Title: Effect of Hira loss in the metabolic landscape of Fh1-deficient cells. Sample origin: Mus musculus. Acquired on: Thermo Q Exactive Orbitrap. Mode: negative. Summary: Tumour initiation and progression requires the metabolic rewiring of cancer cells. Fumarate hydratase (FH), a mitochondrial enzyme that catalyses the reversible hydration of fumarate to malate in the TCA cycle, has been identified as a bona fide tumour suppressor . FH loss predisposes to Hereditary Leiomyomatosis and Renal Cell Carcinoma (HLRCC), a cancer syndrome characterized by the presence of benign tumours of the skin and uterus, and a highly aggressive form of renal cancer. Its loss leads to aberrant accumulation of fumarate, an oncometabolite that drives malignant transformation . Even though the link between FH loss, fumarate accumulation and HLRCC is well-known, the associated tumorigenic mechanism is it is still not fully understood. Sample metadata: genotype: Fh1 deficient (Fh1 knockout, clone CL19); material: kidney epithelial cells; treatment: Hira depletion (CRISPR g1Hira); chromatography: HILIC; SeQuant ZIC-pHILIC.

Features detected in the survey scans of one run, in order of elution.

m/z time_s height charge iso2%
177.932 1024 1.7e5 - -
172.926 1024 1.6e5 - -
564.721 1024 1.6e5 - -
184.936 1024 1.5e5 - -
296.857 1024 1.4e5 - -
301.849 1024 1.4e5 - -
174.918 1025 2.8e5 - -
119.002 1025 2.6e5 - -
134.926 1025 1.6e5 - -
256.864 1025 1.5e5 - -
136.962 1025 1.1e5 - -
116.955 1025 1.0e5 - -
266.011 1025 1.0e5 - -
156.943 1025 9.6e4 - -
196.926 1025 9.1e4 - -
414.766 1025 8.5e4 - -
218.914 1025 8.1e4 - -
93.035 1026 1.1e6 - -
206.047 1026 2.3e5 - -
116.929 1026 1.7e5 - -
134.986 1026 7.8e4 - -
125.900 1027 9.1e4 - -
116.929 1031 2.4e5 - -
169.850 1032 2.1e5 - -
101.981 1033 1.0e5 - -
125.900 1033 9.7e4 - -
219.187 1033 7.9e4 - -
93.035 1034 9.8e5 - -
78.959 1036 2.5e5 - -
124.041 1037 4.2e5 - -
219.187 1038 8.2e4 - -
134.047 1038 8.0e4 - -
76.970 1041 2.8e5 - -
266.741 1041 9.2e4 - -
139.007 1044 4.7e5 - -
125.900 1044 1.1e5 - -
400.869 1045 1.2e5 - -
93.035 1046 9.5e5 - -
78.959 1046 2.4e5 - -
334.897 1046 1.5e5 - -
146.966 1047 3.2e5 - -
444.200 1047 1.6e5 - -
268.740 1047 8.7e4 - -
181.072 1050 8.9e4 - -
167.852 1051 1.4e5 - -
125.900 1051 8.9e4 - -
124.041 1052 4.7e5 - -
138.020 1054 6.6e5 - -
264.909 1057 1.2e5 - -
94.993 1059 5.2e5 - -
195.906 1059 1.3e5 - -
80.917 1060 2.4e5 - -
139.007 1064 6.6e5 - -
194.906 1065 8.6e5 - -
94.993 1065 5.3e5 - -
232.925 1065 1.9e5 - -
272.884 1065 8.8e4 - -
93.035 1069 9.7e5 - -
103.999 1069 2.1e5 - -
224.916 1070 1.4e5 - -
78.959 1071 2.1e5 - -
125.900 1071 8.3e4 - -
94.993 1072 5.6e5 - -
78.919 1073 2.5e5 - -
154.948 1075 3.9e5 - -
118.051 1075 3.2e5 - -
80.917 1075 2.7e5 - -
219.187 1075 8.0e4 - -
129.033 1076 1.7e5 - -
174.955 1076 1.6e5 - -
140.920 1076 1.5e5 - -
139.007 1077 7.4e5 - -
138.020 1077 6.6e5 - -
142.917 1077 1.5e5 - -
76.970 1079 2.9e5 - -
138.020 1085 6.1e5 - -
78.959 1086 2.1e5 - -
94.993 1090 6.1e5 - -
195.051 1090 8.5e4 - -
125.900 1091 8.6e4 - -
93.035 1093 9.3e5 - -
139.007 1095 8.1e5 - -
78.959 1096 1.9e5 - -
80.917 1097 2.7e5 - -
154.948 1098 4.2e5 - -
173.958 1098 2.3e5 - -
93.035 1102 9.8e5 - -
117.929 1102 8.4e4 - -
100.986 1103 7.4e5 - -
87.009 1103 3.3e5 - -
94.993 1104 6.8e5 - -
156.909 1104 1.4e5 - -
164.072 1105 9.2e4 - -
94.993 1109 7.1e5 - -
139.007 1110 8.7e5 - -
138.020 1110 6.6e5 - -
100.986 1114 6.5e5 - -
139.007 1115 9.0e5 - -
94.993 1115 7.6e5 - -
124.041 1116 5.0e5 - -
80.965 1116 2.4e5 - -
76.970 1118 2.7e5 - -
93.035 1119 9.7e5 - -
100.986 1119 6.6e5 - -
235.954 1123 2.0e5 - -
170.997 1125 1.0e6 - -
85.029 1125 2.8e5 - -
156.949 1125 9.3e4 - -
116.929 1127 6.5e5 - -
78.959 1127 1.8e5 - -
139.007 1128 9.7e5 - -
94.993 1128 8.0e5 - -
125.900 1128 8.4e4 - -
133.014 1130 1.3e5 - -
139.007 1137 9.7e5 - -
94.993 1141 7.9e5 - -
87.045 1141 7.4e5 - -
129.033 1142 1.8e5 - -
252.885 1142 9.2e4 - -
172.026 1147 8.4e4 - -
139.007 1148 1.0e6 - -
254.883 1148 1.0e5 - -
93.035 1149 9.3e5 - -
94.993 1149 8.9e5 - -
85.029 1149 2.7e5 - -
189.041 1149 8.9e4 - -
139.007 1154 1.1e6 - -
165.020 1154 4.3e5 - -
147.030 1157 4.6e5 - -
306.077 1157 2.0e5 - -
138.020 1160 6.2e5 - -
80.917 1161 2.1e5 - -
308.058 1161 9.6e4 - -
111.009 1163 1.4e5 - -
139.007 1164 9.4e5 - -
100.986 1164 4.7e5 - -
174.947 1166 1.2e5 - -
138.020 1170 6.1e5 - -
125.900 1171 8.5e4 - -
133.053 1173 1.5e5 - -
139.007 1174 9.6e5 - -
343.064 1174 1.5e5 - -
94.993 1175 9.1e5 - -
192.023 1175 9.8e4 - -
93.035 1176 9.7e5 - -
78.959 1186 1.5e5 - -
125.900 1186 8.3e4 - -
129.033 1193 2.0e5 - -
124.041 1195 5.4e5 - -
120.972 1195 3.4e5 - -
125.900 1197 9.6e4 - -
98.967 1200 1.6e5 - -
116.035 1202 1.1e5 - -
138.020 1203 6.1e5 - -
91.040 1203 4.5e5 - -
94.993 1205 1.0e6 - -
124.041 1205 5.3e5 - -
80.965 1206 2.4e5 - -
90.971 1207 2.1e5 - -
139.051 1209 8.8e4 - -
87.045 1211 8.0e5 - -
85.029 1211 3.0e5 - -
129.033 1211 1.9e5 - -
94.993 1212 9.6e5 - -
328.926 1212 1.0e5 - -
93.035 1213 9.3e5 - -
91.040 1215 4.8e5 1 -
129.033 1216 1.9e5 - -
154.960 1218 8.3e4 - -
94.993 1219 9.3e5 - -
176.936 1220 1.2e5 - -
105.019 1220 8.7e4 - -
94.993 1224 9.1e5 - -
125.900 1227 8.3e4 - -
100.986 1228 3.8e5 - -
121.041 1228 1.2e5 - -
172.970 1231 1.9e5 - -
118.009 1231 9.8e4 - -
93.035 1232 9.4e5 - -
136.992 1234 3.0e5 - -
250.948 1234 1.2e5 - -
254.920 1235 8.1e4 - -
93.035 1239 9.7e5 - -
406.903 1240 1.7e5 1 -
124.041 1244 5.4e5 - -
194.906 1247 9.8e5 - -
76.970 1247 2.7e5 - -
116.929 1248 7.6e5 - -
117.929 1250 9.0e4 - -
125.900 1250 8.0e4 - -
93.035 1252 1.0e6 - -
80.917 1252 4.0e5 - -
195.906 1253 1.6e5 - -
78.919 1254 3.8e5 - -
142.917 1254 1.8e5 - -
235.122 1254 1.1e5 - -
190.016 1254 1.0e5 - -
80.917 1257 4.6e5 - -
121.030 1258 7.8e5 - -
125.900 1258 9.2e4 - -
